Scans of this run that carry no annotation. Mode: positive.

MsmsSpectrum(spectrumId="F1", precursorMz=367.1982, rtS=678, mzs=[185.106, 265.165, 266.194, 267.208, 268.213, 305.218, 319.193, 321.240, 347.203, 349.233], intensities=[56, 53, 82, 62, 55, 50, 76, 92, 100, 69])

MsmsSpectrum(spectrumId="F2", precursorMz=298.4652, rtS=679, mzs=[119.068, 152.959, 158.042, 215.275, 233.178, 238.198, 243.097, 261.178, 278.840, 279.172], intensities=[50, 28, 37, 28, 100, 45, 32, 40, 41, 91])

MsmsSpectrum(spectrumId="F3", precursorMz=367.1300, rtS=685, mzs=[157.125, 187.169, 227.175, 228.172, 229.184, 307.162, 319.180, 321.243, 347.211, 349.248], intensities=[22, 28, 100, 27, 37, 26, 33, 72, 30, 42])

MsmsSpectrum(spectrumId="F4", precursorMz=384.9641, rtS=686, mzs=[213.098, 215.172, 231.154, 337.201, 338.238, 339.198, 349.269, 365.189, 366.195, 367.216], intensities=[14, 17, 41, 26, 15, 22, 22, 100, 38, 79])

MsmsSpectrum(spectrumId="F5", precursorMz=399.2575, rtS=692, mzs=[227.203, 271.158, 311.305, 339.150, 363.132, 367.230, 379.210, 380.174, 381.239, 382.205], intensities=[9, 12, 100, 10, 14, 12, 24, 12, 60, 12])

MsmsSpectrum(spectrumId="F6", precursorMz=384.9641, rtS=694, mzs=[243.101, 244.126, 245.187, 315.155, 324.286, 337.222, 339.218, 365.182, 366.205, 367.209], intensities=[14, 35, 14, 32, 14, 38, 35, 100, 22, 67])

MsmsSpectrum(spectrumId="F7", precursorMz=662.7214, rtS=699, mzs=[218.051, 336.140, 337.141, 354.154, 449.218, 450.203, 549.232, 550.261, 551.242, 645.295], intensities=[11, 96, 15, 8, 23, 11, 100, 25, 5, 5])

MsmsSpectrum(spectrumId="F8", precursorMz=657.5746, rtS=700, mzs=[269.144, 411.120, 413.112, 459.194, 545.102, 638.429, 639.358, 639.606, 640.298, 641.284], intensities=[20, 18, 12, 11, 9, 84, 28, 11, 100, 47])

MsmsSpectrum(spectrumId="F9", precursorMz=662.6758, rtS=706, mzs=[336.123, 367.259, 449.261, 543.369, 549.270, 550.330, 551.214, 643.273, 644.317, 645.303], intensities=[55, 32, 34, 100, 60, 23, 41, 64, 46, 24])

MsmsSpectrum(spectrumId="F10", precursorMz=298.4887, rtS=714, mzs=[179.042, 188.084, 212.116, 212.959, 227.112, 239.138, 251.163, 254.178, 261.156, 277.022], intensities=[45, 59, 48, 47, 48, 44, 100, 90, 86, 59])

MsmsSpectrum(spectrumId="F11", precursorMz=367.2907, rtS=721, mzs=[227.141, 229.173, 251.086, 305.211, 307.186, 319.216, 321.216, 323.183, 347.192, 349.250], intensities=[79, 40, 30, 26, 31, 33, 100, 68, 51, 38])

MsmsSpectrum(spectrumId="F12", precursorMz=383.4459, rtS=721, mzs=[239.160, 267.182, 319.205, 321.167, 323.185, 337.200, 339.212, 347.216, 365.229, 366.273], intensities=[14, 14, 14, 15, 23, 27, 23, 28, 100, 18])

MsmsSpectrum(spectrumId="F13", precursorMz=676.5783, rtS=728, mzs=[218.075, 336.126, 337.142, 350.152, 449.241, 463.270, 549.215, 550.274, 563.236, 564.243], intensities=[12, 89, 14, 50, 15, 27, 43, 13, 100, 18])

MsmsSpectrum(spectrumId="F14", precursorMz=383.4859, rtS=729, mzs=[175.063, 223.169, 227.156, 319.239, 323.232, 337.191, 339.137, 347.254, 365.226, 366.249], intensities=[13, 13, 15, 27, 19, 29, 20, 20, 100, 13])

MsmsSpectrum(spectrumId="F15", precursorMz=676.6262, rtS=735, mzs=[336.130, 350.204, 449.179, 463.230, 481.178, 549.242, 563.253, 564.180, 657.309, 659.398], intensities=[78, 37, 20, 23, 33, 42, 100, 26, 35, 33])

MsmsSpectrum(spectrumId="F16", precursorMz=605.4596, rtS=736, mzs=[211.074, 229.198, 349.261, 377.241, 395.211, 396.214, 415.155, 443.133, 587.219, 588.288], intensities=[22, 9, 14, 25, 100, 21, 20, 39, 41, 13])

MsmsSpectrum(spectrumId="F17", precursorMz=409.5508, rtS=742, mzs=[199.110, 211.119, 212.112, 245.113, 251.117, 267.115, 269.158, 270.129, 285.177, 391.267], intensities=[9, 66, 15, 7, 13, 8, 100, 17, 9, 24])

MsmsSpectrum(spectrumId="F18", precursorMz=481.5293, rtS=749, mzs=[355.208, 356.196, 357.173, 383.233, 407.297, 453.356, 462.089, 463.314, 464.378, 465.219], intensities=[100, 29, 3, 5, 3, 12, 2, 5, 3, 3])

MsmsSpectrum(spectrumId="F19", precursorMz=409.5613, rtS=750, mzs=[211.117, 267.175, 269.139, 270.115, 283.161, 285.235, 363.256, 390.456, 391.221, 392.241], intensities=[65, 17, 100, 19, 13, 19, 15, 13, 82, 16])

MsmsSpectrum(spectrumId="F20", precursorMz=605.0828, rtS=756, mzs=[209.039, 327.146, 369.230, 377.186, 395.229, 396.220, 443.054, 569.376, 587.174, 588.228], intensities=[6, 4, 21, 12, 100, 23, 6, 5, 19, 7])

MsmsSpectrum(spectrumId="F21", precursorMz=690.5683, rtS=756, mzs=[232.116, 336.147, 350.139, 463.256, 477.262, 549.486, 550.430, 563.241, 564.264, 577.271], intensities=[11, 29, 50, 19, 9, 100, 37, 47, 16, 32])

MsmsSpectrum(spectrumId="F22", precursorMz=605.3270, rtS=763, mzs=[369.206, 395.229, 396.260, 397.161, 415.099, 443.147, 509.118, 587.243, 588.285, 603.347], intensities=[42, 100, 16, 19, 27, 40, 14, 70, 28, 17])

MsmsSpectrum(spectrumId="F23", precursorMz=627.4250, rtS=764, mzs=[259.003, 475.310, 501.262, 583.230, 590.436, 608.389, 609.139, 609.418, 610.313, 611.271], intensities=[100, 59, 50, 54, 24, 29, 48, 25, 35, 21])

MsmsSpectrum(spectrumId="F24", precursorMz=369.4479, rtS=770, mzs=[203.149, 213.144, 227.132, 255.184, 307.184, 309.233, 313.286, 323.269, 351.237, 352.203], intensities=[25, 28, 41, 47, 21, 72, 20, 21, 100, 20])

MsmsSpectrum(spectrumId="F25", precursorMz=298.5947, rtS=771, mzs=[214.961, 240.147, 241.234, 248.085, 252.053, 263.084, 279.057, 279.350, 280.051, 281.164], intensities=[48, 62, 50, 75, 89, 54, 100, 66, 62, 58])

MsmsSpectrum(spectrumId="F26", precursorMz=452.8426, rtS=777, mzs=[172.219, 311.380, 312.366, 313.360], intensities=[6, 2, 100, 29])

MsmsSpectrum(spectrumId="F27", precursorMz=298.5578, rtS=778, mzs=[171.143, 201.142, 213.090, 227.085, 255.245, 262.264, 269.303, 279.021, 289.058, 290.772], intensities=[34, 31, 100, 53, 37, 41, 40, 31, 41, 45])

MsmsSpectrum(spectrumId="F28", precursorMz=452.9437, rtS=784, mzs=[295.127, 309.124, 312.373, 313.382, 325.151, 410.219, 411.190, 413.207, 432.013, 433.431], intensities=[27, 88, 57, 17, 61, 20, 100, 95, 27, 27])

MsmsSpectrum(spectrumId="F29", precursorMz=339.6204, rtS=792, mzs=[121.132, 135.082, 155.131, 241.106, 247.135, 255.147, 303.105, 303.285, 321.250, 322.218], intensities=[17, 14, 53, 15, 23, 24, 15, 17, 100, 20])

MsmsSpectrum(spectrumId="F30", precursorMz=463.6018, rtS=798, mzs=[355.173, 356.247, 385.152, 417.216, 419.168, 427.382, 444.948, 445.269, 446.275, 447.175], intensities=[100, 11, 6, 10, 8, 10, 9, 23, 22, 6])

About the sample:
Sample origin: Fungi
Instrument: amaZon X
Preparation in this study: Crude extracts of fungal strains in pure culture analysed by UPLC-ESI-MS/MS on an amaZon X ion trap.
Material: crude extract of pure fungal culture
Setting: root endosphere isolate
Method: UPLC-ESI-MS/MS, amaZon X
Data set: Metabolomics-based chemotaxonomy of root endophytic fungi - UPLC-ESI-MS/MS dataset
